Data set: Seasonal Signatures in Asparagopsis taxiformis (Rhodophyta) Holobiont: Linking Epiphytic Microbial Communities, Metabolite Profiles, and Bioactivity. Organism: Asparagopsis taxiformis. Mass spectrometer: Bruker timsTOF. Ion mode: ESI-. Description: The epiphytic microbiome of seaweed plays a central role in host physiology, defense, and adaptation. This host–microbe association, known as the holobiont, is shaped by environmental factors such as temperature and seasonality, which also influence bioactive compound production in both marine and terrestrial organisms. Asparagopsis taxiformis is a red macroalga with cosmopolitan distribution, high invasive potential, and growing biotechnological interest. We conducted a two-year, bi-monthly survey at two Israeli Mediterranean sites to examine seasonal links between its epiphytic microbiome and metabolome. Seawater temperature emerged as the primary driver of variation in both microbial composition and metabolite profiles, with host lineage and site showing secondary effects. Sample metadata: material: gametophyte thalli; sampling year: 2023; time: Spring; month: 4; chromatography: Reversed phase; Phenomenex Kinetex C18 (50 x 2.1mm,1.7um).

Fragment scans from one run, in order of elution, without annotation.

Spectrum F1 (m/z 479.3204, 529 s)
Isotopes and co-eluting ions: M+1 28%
{"ms2": [[126.9054, 0.18], [477.3254, 0.13], [479.3212, 1.00]]}

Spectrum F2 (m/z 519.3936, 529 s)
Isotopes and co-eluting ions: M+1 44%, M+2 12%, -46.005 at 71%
{"ms2": [[473.3836, 1.00]]}

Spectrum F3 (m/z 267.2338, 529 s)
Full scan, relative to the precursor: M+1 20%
{"ms2": [[267.2340, 1.00]]}

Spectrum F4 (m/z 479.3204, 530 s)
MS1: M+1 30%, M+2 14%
{"ms2": [[126.9060, 0.12], [479.3206, 1.00]]}

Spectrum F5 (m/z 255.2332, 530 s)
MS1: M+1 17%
{"ms2": [[255.2310, 1.00]]}

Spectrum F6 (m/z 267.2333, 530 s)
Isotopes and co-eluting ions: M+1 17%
{"ms2": [[249.2242, 0.31], [267.2309, 1.00]]}

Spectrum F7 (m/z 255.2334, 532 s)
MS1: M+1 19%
{"ms2": [[125.0979, 0.14], [255.2352, 1.00]]}

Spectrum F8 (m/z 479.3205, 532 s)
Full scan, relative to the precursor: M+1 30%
{"ms2": [[479.3199, 1.00]]}

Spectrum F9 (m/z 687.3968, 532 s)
{"ms2": [[126.9058, 0.25], [149.0623, 0.49], [167.0721, 1.00], [253.0908, 0.31], [255.2314, 0.61], [256.2405, 0.29], [403.1619, 0.35], [404.1687, 0.22], [641.4016, 0.27], [641.5790, 0.37]]}

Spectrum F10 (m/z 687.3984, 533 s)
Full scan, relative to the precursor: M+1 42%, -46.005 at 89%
{"ms2": [[149.0616, 0.31], [167.0732, 1.00], [168.0769, 0.22], [253.0956, 0.39], [255.2342, 0.63], [256.2378, 0.26], [284.2589, 0.27], [641.3959, 0.42], [641.5784, 0.25], [642.3978, 0.36]]}

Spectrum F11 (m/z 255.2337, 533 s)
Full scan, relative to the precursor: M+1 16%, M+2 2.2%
{"ms2": [[255.2351, 1.00]]}

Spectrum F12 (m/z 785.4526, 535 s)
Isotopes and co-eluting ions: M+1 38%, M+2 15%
{"ms2": [[126.9054, 0.45], [783.4966, 0.14], [785.4533, 1.00]]}

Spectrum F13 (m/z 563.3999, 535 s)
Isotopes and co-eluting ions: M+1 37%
{"ms2": [[213.1875, 0.15], [229.1821, 1.00], [230.1870, 0.20], [319.1910, 0.16], [333.2120, 0.85], [334.2173, 0.18], [563.4061, 0.16]]}

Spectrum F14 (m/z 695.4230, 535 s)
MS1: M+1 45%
{"ms2": [[126.9060, 0.30], [161.0813, 0.77], [255.2355, 1.00], [256.2396, 0.30], [397.1734, 0.50]]}

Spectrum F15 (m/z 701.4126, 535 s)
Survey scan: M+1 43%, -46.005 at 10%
{"ms2": [[149.0596, 0.22], [167.0723, 0.80], [181.0876, 0.19], [255.2353, 1.00], [256.2338, 0.32], [516.2945, 0.14], [641.3876, 0.51], [641.5730, 0.30], [642.3940, 0.17], [642.5786, 0.15]]}

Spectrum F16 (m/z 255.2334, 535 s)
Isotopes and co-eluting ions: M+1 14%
{"ms2": [[255.2339, 1.00]]}

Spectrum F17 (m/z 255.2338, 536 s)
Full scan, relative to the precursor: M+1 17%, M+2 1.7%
{"ms2": [[237.2240, 0.02], [255.2334, 1.00]]}

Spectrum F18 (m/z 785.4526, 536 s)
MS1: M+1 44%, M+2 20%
{"ms2": [[126.9058, 0.14], [785.4519, 1.00]]}

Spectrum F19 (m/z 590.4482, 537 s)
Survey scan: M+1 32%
{"ms2": [[255.2365, 0.14], [590.4470, 1.00]]}

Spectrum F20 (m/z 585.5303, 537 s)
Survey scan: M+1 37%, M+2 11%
{"ms2": [[255.2335, 1.00], [256.2365, 0.20]]}

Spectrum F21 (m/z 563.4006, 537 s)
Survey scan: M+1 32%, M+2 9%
{"ms2": [[101.0214, 0.14], [229.1818, 0.75], [230.1887, 0.16], [243.1970, 0.31], [255.2319, 1.00], [256.2258, 0.20], [256.2379, 0.26], [333.2123, 0.46], [349.2106, 0.17], [563.4019, 0.15]]}

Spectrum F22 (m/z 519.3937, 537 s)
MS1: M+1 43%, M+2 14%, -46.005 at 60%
{"ms2": [[367.1633, 0.38], [473.3862, 1.00], [474.3868, 0.44]]}

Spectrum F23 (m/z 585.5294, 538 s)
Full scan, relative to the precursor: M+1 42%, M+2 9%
{"ms2": [[255.2336, 1.00], [256.2377, 0.13]]}

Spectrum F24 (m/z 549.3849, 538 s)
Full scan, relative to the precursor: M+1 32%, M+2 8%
{"ms2": [[183.1714, 0.04], [229.1815, 1.00], [230.1845, 0.32], [319.1945, 0.20], [549.3839, 0.11]]}

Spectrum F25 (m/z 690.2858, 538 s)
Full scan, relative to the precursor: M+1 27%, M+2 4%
{"ms2": [[284.2590, 1.00], [285.2652, 0.42]]}

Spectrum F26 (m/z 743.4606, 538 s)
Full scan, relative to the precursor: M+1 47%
{"ms2": [[126.9055, 0.43], [239.1293, 0.15], [255.2318, 0.36], [743.4586, 1.00]]}

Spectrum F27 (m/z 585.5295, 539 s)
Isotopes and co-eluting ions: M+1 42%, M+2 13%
{"ms2": [[255.2336, 1.00], [256.2368, 0.19]]}

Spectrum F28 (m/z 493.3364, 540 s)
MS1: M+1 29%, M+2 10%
{"ms2": [[255.2305, 0.13], [400.9689, 0.07], [435.2939, 0.08], [493.3365, 1.00]]}

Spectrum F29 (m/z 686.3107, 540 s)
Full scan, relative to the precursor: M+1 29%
{"ms2": [[253.0952, 1.00], [491.3289, 0.78], [639.3387, 0.88]]}

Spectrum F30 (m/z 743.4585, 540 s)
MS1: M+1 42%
{"ms2": [[126.9049, 0.25], [176.1627, 0.17], [255.2307, 0.37], [682.6423, 0.16], [743.4608, 1.00]]}

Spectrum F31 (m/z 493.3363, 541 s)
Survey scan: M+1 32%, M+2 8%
{"ms2": [[363.1807, 0.08], [493.3365, 1.00]]}

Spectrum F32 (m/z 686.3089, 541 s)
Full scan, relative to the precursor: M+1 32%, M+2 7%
{"ms2": [[167.0724, 0.79], [312.2932, 0.57], [355.3147, 0.97], [355.3234, 0.81], [641.5714, 1.00]]}

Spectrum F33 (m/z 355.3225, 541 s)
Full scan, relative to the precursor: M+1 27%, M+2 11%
{"ms2": [[255.2383, 0.08], [355.3224, 1.00]]}

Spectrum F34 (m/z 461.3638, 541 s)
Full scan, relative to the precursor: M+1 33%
{"ms2": [[461.3190, 0.21], [461.3651, 1.00]]}

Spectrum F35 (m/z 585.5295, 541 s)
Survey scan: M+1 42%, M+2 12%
{"ms2": [[255.2340, 1.00], [256.2366, 0.14]]}

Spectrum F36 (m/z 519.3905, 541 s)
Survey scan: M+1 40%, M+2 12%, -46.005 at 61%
{"ms2": [[473.3858, 1.00]]}

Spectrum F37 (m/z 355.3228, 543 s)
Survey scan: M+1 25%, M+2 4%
{"ms2": [[309.3134, 0.04], [355.3229, 1.00]]}

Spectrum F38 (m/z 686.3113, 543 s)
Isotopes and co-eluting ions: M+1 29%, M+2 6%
{"ms2": [[126.9054, 0.24], [255.2344, 0.18], [355.3238, 1.00], [356.3281, 0.36], [641.5703, 0.26]]}

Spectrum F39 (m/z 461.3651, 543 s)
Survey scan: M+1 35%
{"ms2": [[461.3656, 1.00]]}

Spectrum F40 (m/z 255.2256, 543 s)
{"ms2": [[176.8973, 0.65], [253.2189, 1.00]]}

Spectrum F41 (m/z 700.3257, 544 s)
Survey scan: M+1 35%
{"ms2": [[126.9077, 0.24], [167.0725, 0.36], [255.2312, 0.37], [264.9919, 0.24], [312.2913, 1.00], [313.2950, 0.27], [476.2599, 0.37], [641.5742, 0.67]]}

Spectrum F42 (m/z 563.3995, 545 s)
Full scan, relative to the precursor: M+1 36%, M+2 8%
{"ms2": [[229.1810, 1.00], [230.1848, 0.11], [243.1935, 0.05], [255.2331, 0.05], [333.2115, 0.16], [563.4008, 0.11]]}

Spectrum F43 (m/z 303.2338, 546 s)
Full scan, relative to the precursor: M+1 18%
{"ms2": [[256.2370, 0.17], [303.2359, 1.00]]}

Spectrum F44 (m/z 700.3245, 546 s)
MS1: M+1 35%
{"ms2": [[126.9062, 0.25], [235.0815, 0.18], [255.2322, 0.63], [305.0038, 0.25], [312.2879, 1.00], [313.2955, 0.19], [456.2681, 0.26], [476.2734, 0.18], [641.3987, 0.36], [641.5745, 0.41]]}

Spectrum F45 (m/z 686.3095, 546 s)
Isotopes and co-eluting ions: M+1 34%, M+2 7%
{"ms2": [[126.9052, 0.54], [126.9200, 0.40], [355.3238, 0.83], [356.3246, 0.69], [403.1622, 0.42], [641.5724, 1.00]]}

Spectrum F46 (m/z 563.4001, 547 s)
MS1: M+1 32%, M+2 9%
{"ms2": [[229.1819, 1.00], [230.1856, 0.17], [243.1984, 0.25], [255.2327, 0.05], [319.1960, 0.09], [333.2108, 0.14], [563.3997, 0.22]]}

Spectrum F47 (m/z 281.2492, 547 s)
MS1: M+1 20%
{"ms2": [[281.2488, 1.00]]}

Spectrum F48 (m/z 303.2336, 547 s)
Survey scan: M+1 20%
{"ms2": [[256.2373, 0.07], [303.2339, 1.00]]}

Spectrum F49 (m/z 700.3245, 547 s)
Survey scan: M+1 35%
{"ms2": [[126.9033, 0.13], [181.0886, 0.14], [255.2390, 0.10], [312.2918, 1.00], [313.2903, 0.13], [476.2764, 0.25], [641.5728, 0.19]]}

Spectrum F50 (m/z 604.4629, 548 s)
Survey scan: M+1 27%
{"ms2": [[126.9063, 0.26], [604.4632, 1.00]]}

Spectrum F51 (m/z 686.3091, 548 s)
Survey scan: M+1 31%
{"ms2": [[312.2928, 0.62], [355.3188, 1.00], [476.2806, 0.45], [641.5691, 0.81], [642.5756, 0.80]]}

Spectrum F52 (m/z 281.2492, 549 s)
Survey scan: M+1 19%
{"ms2": [[281.2491, 1.00]]}

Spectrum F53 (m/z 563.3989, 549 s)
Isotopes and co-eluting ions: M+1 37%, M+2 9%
{"ms2": [[213.1865, 0.21], [229.1816, 1.00], [230.1855, 0.16], [243.1965, 0.70], [244.2008, 0.15], [281.2476, 0.09], [319.2000, 0.15], [333.2140, 0.15], [349.2062, 0.15], [563.3982, 0.45]]}

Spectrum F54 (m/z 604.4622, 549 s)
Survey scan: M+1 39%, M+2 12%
{"ms2": [[126.9046, 0.49], [604.4625, 1.00]]}

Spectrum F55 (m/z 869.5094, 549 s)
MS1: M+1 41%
{"ms2": [[126.9045, 0.42], [491.3196, 0.14], [869.5086, 1.00]]}

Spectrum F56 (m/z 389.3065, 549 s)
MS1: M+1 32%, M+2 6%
{"ms2": [[329.2878, 1.00]]}

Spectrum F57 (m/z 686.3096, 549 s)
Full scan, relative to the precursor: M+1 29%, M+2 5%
{"ms2": [[281.2379, 0.48], [312.2887, 1.00], [496.2839, 0.46], [618.3071, 0.40], [641.5738, 0.93]]}

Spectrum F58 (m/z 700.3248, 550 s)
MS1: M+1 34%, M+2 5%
{"ms2": [[305.0020, 0.16], [312.2759, 0.14], [312.2922, 1.00], [313.2930, 0.16], [476.2776, 0.17], [516.2922, 0.18], [641.5727, 0.62]]}

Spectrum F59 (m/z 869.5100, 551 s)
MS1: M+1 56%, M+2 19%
{"ms2": [[126.9047, 0.49], [807.5197, 0.14], [869.5107, 1.00]]}

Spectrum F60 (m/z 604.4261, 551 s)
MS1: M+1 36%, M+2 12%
{"ms2": [[126.9043, 0.46], [604.4245, 1.00]]}

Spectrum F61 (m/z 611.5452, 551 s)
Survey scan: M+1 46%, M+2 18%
{"ms2": [[281.2497, 1.00], [282.2527, 0.20]]}

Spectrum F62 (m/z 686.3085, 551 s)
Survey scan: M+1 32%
{"ms2": [[246.0270, 0.53], [312.2915, 0.46], [496.2821, 0.53], [641.5684, 1.00], [642.5833, 0.54]]}

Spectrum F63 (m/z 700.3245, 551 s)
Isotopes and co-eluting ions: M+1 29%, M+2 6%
{"ms2": [[167.0745, 0.10], [312.2915, 1.00], [313.2927, 0.17], [436.2652, 0.09], [456.2706, 0.10], [476.2761, 0.21], [496.2857, 0.13], [516.2877, 0.16], [641.5774, 0.36], [642.5781, 0.15]]}

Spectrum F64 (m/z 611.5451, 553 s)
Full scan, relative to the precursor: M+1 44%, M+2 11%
{"ms2": [[281.2496, 1.00], [282.2515, 0.22], [533.3526, 0.04]]}

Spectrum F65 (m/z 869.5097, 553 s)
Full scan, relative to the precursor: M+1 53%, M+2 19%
{"ms2": [[126.9047, 0.22], [313.1796, 0.14], [825.5450, 0.17], [869.5084, 1.00]]}

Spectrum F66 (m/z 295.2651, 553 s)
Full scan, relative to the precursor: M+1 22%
{"ms2": [[222.1494, 0.25], [295.2651, 1.00]]}

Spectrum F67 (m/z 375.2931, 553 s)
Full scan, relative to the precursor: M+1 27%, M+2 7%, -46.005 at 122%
{"ms2": [[281.2519, 1.00]]}

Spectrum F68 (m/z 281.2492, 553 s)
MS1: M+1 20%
{"ms2": [[281.2492, 1.00]]}

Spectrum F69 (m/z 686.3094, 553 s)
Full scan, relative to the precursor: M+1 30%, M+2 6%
{"ms2": [[126.9040, 0.72], [312.2926, 0.78], [457.2691, 0.33], [476.2794, 0.33], [497.2695, 0.46], [641.5719, 1.00]]}

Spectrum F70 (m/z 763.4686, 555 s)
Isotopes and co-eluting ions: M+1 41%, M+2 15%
{"ms2": [[126.9038, 0.12], [161.0962, 0.06], [329.2880, 0.09], [763.4675, 1.00]]}

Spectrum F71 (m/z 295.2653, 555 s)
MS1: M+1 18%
{"ms2": [[295.2631, 1.00]]}

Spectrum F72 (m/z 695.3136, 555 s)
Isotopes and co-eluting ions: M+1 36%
{"ms2": [[695.3147, 1.00]]}

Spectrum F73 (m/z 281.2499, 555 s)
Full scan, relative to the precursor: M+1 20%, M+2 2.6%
{"ms2": [[208.1558, 0.03], [281.2491, 1.00]]}

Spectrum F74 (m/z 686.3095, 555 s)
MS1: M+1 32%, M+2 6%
{"ms2": [[126.9047, 0.85], [274.9369, 0.47], [281.2483, 0.64], [312.2941, 0.92], [641.5793, 1.00], [642.5452, 0.72]]}

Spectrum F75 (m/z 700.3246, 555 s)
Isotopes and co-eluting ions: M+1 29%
{"ms2": [[126.9042, 0.12], [304.9995, 0.13], [312.2904, 1.00], [313.2936, 0.15], [436.2677, 0.11], [456.2658, 0.16], [476.2723, 0.26], [496.2827, 0.20], [516.2841, 0.17], [641.5764, 0.40]]}

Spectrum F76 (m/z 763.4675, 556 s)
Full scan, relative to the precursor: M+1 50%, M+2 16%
{"ms2": [[126.9056, 0.10], [161.1028, 0.04], [329.2937, 0.03], [761.4329, 0.03], [763.4696, 1.00]]}

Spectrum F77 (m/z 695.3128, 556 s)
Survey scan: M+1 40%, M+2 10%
{"ms2": [[126.9053, 0.31], [695.3139, 1.00]]}

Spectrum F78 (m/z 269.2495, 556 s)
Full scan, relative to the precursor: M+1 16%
{"ms2": [[269.2493, 1.00]]}

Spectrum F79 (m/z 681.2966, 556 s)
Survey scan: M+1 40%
{"ms2": [[126.9046, 1.00], [681.2978, 0.67]]}

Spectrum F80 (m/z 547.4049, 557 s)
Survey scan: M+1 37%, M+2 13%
{"ms2": [[170.8486, 0.50], [172.8423, 0.61], [213.1836, 1.00], [216.8333, 0.76], [218.8312, 0.38], [229.1817, 0.77], [333.2108, 0.99], [547.4036, 0.50]]}

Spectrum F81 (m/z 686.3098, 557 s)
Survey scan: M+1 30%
{"ms2": [[126.9059, 0.40], [312.2924, 1.00], [331.0915, 0.25], [355.3193, 0.31]]}

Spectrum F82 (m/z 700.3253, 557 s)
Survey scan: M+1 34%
{"ms2": [[305.0049, 0.17], [312.2924, 1.00], [313.2949, 0.25], [476.2754, 0.09], [477.2814, 0.06], [496.2876, 0.08], [516.2859, 0.12], [517.3011, 0.06], [540.2679, 0.12], [641.5678, 0.13]]}

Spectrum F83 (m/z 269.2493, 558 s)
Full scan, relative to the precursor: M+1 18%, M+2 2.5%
{"ms2": [[269.2490, 1.00]]}

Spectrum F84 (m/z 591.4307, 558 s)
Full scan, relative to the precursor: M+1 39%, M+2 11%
{"ms2": [[241.2226, 0.27], [255.1913, 0.42], [255.1995, 0.26], [257.2133, 0.61], [262.8203, 0.30], [333.2106, 0.29], [349.2062, 1.00], [533.3498, 0.28], [589.4163, 0.24], [591.4259, 0.52]]}

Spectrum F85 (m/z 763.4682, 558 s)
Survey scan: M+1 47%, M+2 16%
{"ms2": [[126.9056, 0.15], [161.1003, 0.13], [329.2912, 0.09], [333.1977, 0.10], [763.4687, 1.00]]}

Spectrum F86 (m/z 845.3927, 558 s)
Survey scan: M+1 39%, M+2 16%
{"ms2": [[126.9025, 0.26], [126.9072, 0.21], [843.3961, 1.00], [845.3929, 0.76]]}

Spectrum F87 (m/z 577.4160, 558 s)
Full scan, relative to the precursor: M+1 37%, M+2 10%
{"ms2": [[227.2032, 0.14], [229.1815, 0.28], [230.1886, 0.08], [243.1974, 1.00], [244.2006, 0.20], [257.2139, 0.42], [333.2140, 0.14], [334.2144, 0.13], [349.2021, 0.12], [577.4162, 0.36]]}

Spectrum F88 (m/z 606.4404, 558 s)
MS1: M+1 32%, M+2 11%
{"ms2": [[126.9071, 0.21], [606.4424, 1.00]]}

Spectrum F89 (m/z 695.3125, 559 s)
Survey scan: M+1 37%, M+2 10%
{"ms2": [[255.2234, 0.44], [695.3148, 1.00]]}

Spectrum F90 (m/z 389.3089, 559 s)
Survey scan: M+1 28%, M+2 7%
{"ms2": [[329.2847, 1.00]]}

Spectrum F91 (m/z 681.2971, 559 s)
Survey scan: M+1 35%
{"ms2": [[126.9056, 1.00]]}

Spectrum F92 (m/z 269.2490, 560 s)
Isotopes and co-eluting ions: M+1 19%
{"ms2": [[225.2250, 0.07], [269.2491, 1.00]]}

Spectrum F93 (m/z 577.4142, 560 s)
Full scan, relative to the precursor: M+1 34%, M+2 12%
{"ms2": [[229.1805, 0.35], [243.1979, 1.00], [244.1983, 0.18], [257.2141, 0.32], [269.2488, 0.10], [319.1957, 0.11], [333.2094, 0.28], [533.3575, 0.15], [575.4511, 0.11], [577.4124, 0.57]]}

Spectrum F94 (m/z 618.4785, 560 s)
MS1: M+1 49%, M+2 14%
{"ms2": [[363.1811, 0.39], [531.3741, 0.17], [532.3791, 0.21], [601.4402, 0.13], [616.4236, 0.19], [618.4755, 1.00]]}

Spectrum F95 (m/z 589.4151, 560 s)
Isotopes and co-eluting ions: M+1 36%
{"ms2": [[112.9859, 0.22], [126.9060, 0.18], [239.1998, 0.27], [255.1974, 0.41], [255.2344, 0.13], [333.2078, 0.14], [349.2074, 0.43], [423.4100, 0.13], [533.3505, 0.11], [589.4152, 1.00]]}

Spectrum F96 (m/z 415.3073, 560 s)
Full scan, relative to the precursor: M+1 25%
{"ms2": [[255.2318, 1.00]]}

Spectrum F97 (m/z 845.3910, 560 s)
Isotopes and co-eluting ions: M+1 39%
{"ms2": [[126.9053, 1.00], [310.9769, 0.36], [843.3846, 0.55], [843.3956, 0.48], [845.3903, 0.85]]}

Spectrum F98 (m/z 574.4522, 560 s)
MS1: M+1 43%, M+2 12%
{"ms2": [[243.1998, 0.25], [269.2499, 0.24], [510.2568, 0.21], [574.4520, 1.00]]}

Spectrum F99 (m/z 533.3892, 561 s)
{"ms2": [[126.9051, 0.64], [199.1702, 0.10], [213.1874, 0.91], [214.1902, 0.26], [319.1962, 0.28], [473.3890, 1.00], [474.3859, 0.51], [475.3788, 0.12], [533.3896, 0.23]]}

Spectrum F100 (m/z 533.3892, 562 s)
{"ms2": [[126.9044, 0.57], [213.1859, 0.96], [319.1962, 0.14], [473.3866, 1.00], [474.3914, 0.40], [533.3835, 0.23]]}

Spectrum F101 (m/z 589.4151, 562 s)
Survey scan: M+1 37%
{"ms2": [[239.2026, 0.69], [241.2185, 0.21], [255.1954, 0.31], [255.2315, 0.18], [257.2079, 0.15], [321.1759, 0.19], [349.2025, 0.54], [350.2089, 0.22], [589.4167, 1.00]]}

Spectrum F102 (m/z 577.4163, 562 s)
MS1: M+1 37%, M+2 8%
{"ms2": [[227.2022, 0.23], [229.1812, 0.24], [243.1976, 1.00], [257.2148, 0.47], [269.2468, 0.20], [319.2000, 0.15], [333.2127, 0.36], [349.2065, 0.55], [533.3559, 0.19], [577.4147, 0.99]]}

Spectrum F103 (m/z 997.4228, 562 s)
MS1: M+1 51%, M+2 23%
{"ms2": [[126.9068, 0.37], [869.5081, 0.14], [997.4188, 1.00]]}

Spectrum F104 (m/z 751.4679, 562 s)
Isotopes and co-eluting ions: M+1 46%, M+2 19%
{"ms2": [[751.4666, 1.00]]}

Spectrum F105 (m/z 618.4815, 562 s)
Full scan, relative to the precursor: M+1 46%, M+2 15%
{"ms2": [[288.1813, 0.20], [363.1871, 0.52], [364.1899, 0.20], [531.3723, 0.65], [532.3593, 0.32], [532.3764, 0.44], [601.4548, 0.66], [602.4514, 0.51], [603.4591, 0.30], [618.4742, 1.00]]}

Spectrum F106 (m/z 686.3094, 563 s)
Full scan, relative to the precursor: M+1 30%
{"ms2": [[281.2495, 0.21], [312.2921, 0.48], [313.2978, 0.23], [456.2684, 0.21], [636.7565, 0.26], [641.5735, 1.00], [642.5831, 0.23]]}

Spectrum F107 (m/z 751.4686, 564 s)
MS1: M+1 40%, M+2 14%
{"ms2": [[751.4668, 1.00]]}

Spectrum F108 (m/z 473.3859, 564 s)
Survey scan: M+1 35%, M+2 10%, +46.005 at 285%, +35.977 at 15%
{"ms2": [[473.3835, 1.00]]}

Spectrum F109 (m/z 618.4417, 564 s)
{"ms2": [[363.1857, 0.36], [531.3738, 0.16], [532.3773, 0.25], [601.4495, 0.30], [602.4503, 0.35], [603.4483, 0.29], [618.4413, 1.00]]}

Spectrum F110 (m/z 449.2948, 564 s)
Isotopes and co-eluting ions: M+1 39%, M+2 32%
{"ms2": [[363.1838, 1.00], [365.1761, 0.31], [405.2821, 0.38], [433.2651, 0.80], [434.2647, 0.60]]}

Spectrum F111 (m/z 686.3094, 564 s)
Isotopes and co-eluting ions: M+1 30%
{"ms2": [[305.0038, 0.19], [312.2904, 1.00], [476.2749, 0.60], [496.2806, 0.35], [641.5695, 0.99]]}

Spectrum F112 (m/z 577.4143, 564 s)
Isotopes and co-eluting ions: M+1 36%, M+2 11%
{"ms2": [[214.1888, 0.10], [227.2040, 0.23], [243.1962, 0.20], [270.2528, 0.11], [349.2084, 0.35], [577.4128, 1.00]]}

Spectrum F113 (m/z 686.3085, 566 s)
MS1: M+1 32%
{"ms2": [[312.2899, 1.00], [325.0035, 0.27], [517.2937, 0.23], [641.5743, 0.63], [642.5813, 0.26]]}

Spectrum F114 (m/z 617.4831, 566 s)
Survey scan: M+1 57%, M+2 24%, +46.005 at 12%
{"ms2": [[364.1829, 0.26], [531.3735, 0.31], [532.3738, 0.40], [601.4560, 1.00], [617.4893, 0.28]]}

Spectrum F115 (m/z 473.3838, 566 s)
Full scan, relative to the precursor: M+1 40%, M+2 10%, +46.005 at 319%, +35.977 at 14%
{"ms2": [[473.3819, 1.00]]}

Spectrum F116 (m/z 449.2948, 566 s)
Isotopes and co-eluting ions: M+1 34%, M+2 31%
{"ms2": [[363.1827, 1.00], [364.1837, 0.54], [433.2650, 0.53], [434.2685, 0.36]]}

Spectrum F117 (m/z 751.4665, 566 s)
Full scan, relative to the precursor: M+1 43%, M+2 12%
{"ms2": [[112.9866, 0.14], [126.9020, 0.21], [751.4653, 1.00]]}

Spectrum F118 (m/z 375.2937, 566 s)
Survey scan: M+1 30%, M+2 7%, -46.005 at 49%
{"ms2": [[329.2765, 1.00]]}
